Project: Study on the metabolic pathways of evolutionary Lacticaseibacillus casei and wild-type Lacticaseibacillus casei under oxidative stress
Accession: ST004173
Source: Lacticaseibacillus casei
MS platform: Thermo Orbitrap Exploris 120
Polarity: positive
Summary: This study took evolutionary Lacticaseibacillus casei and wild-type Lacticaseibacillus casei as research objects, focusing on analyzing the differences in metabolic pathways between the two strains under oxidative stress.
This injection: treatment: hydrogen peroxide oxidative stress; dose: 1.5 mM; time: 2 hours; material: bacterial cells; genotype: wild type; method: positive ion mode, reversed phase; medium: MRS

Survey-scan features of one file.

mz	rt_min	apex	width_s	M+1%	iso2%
534.8544	6.98	9.8e6	3	63	-
537.3338	6.98	2.2e6	2	55	-
510.3634	6.98	9.2e6	3	57	-
850.5907	6.98	5.0e6	3	54	18
805.5321	6.98	1.9e6	3	-	-
512.8413	6.99	9.3e6	3	55	-
501.8502	6.99	3.3e6	3	62	-
345.2274	7.00	1.1e7	3	22	7
302.1965	7.00	2.5e6	3	-	-
515.3195	7.00	2.0e6	4	62	-
806.5644	7.00	4.8e6	3	44	14
734.5051	7.02	1.2e7	3	46	12
963.6229	7.02	8.6e6	3	49	21
479.8372	7.02	3.3e6	3	17	-
739.4605	7.02	1.5e7	3	43	13
490.8281	7.02	8.2e6	3	49	-
514.8569	7.02	3.3e6	5	66	-
493.3060	7.02	3.1e6	3	52	-
512.3792	7.02	3.1e6	5	58	-
762.5385	7.02	2.9e6	3	39	-
695.4342	7.03	7.8e6	3	40	-
690.4787	7.03	5.1e6	3	41	13
589.3709	7.04	2.7e6	6	-	-
471.2928	7.04	2.3e6	2	49	-
760.5211	7.04	2.2e6	4	-	-
270.2790	7.04	7.2e6	3	16	-
687.5964	7.05	5.1e6	24	-	-
496.3632	7.05	4.2e6	3	-	-
963.7019	7.05	3.2e6	5	-	-
651.4082	7.05	3.2e6	3	42	-
942.6738	7.05	2.6e6	3	58	-
501.3185	7.05	5.7e6	3	-	-
545.3447	7.05	5.2e6	3	-	-
89.5067	7.05	4.8e6	125	-	-
96.7354	7.05	2.3e6	1	-	-
967.6542	7.05	2.2e6	4	-	-
452.3371	7.05	2.1e6	3	-	-
962.6987	7.06	6.6e6	5	-	-
898.6480	7.06	3.5e6	3	59	18
492.8436	7.06	2.8e6	4	-	-
